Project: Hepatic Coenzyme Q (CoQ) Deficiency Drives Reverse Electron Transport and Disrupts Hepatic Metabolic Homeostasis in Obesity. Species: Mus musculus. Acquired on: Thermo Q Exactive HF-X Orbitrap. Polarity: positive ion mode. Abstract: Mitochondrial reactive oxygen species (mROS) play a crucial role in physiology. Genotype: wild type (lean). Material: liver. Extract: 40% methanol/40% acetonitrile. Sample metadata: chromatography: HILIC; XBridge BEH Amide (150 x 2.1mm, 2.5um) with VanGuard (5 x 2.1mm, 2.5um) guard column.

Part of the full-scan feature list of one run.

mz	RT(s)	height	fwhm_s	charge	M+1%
291.105	402	4.7e4	6	-	-
215.126	402	2.1e4	143	-	-
231.084	402	2.0e4	49	-	-
141.066	404	1.5e4	8	-	-
132.077	405	1.5e5	18	-	-
160.097	405	4.3e4	24	-	-
72.045	405	2.7e4	10	-	-
197.103	405	2.5e4	10	-	-
157.084	405	1.9e4	35	-	-
175.108	407	1.2e5	10	-	-
244.095	407	9.4e4	8	-	-
190.144	407	8.6e4	10	-	-
207.088	407	5.6e4	23	-	-
197.090	407	5.2e4	11	-	-
148.097	407	2.6e4	11	-	-
213.064	407	2.6e4	7	-	-
178.108	407	2.3e4	24	-	-
138.055	407	1.5e4	14	-	-
368.095	408	1.7e5	8	1	13
346.994	408	4.6e4	10	-	-
173.092	408	3.3e4	11	-	-
303.004	408	3.0e4	8	-	-
338.998	408	2.7e4	7	-	-
362.959	408	2.5e4	15	-	-
368.976	408	2.5e4	11	-	-
390.076	408	2.4e4	8	-	-
351.099	408	2.1e4	40	-	-
261.110	408	2.0e4	46	-	-
278.986	408	1.8e4	10	-	-
195.073	408	1.8e4	50	-	-
111.056	408	1.5e4	18	-	-
362.217	409	1.8e5	8	1	16
263.012	409	1.2e5	10	-	-
266.076	409	7.8e4	7	-	-
276.039	409	6.3e4	8	-	-
275.005	409	6.3e4	8	-	-
263.074	409	6.1e4	10	-	-
159.077	409	3.8e4	10	-	-
296.987	409	3.6e4	10	-	-
223.019	409	3.5e4	11	-	-
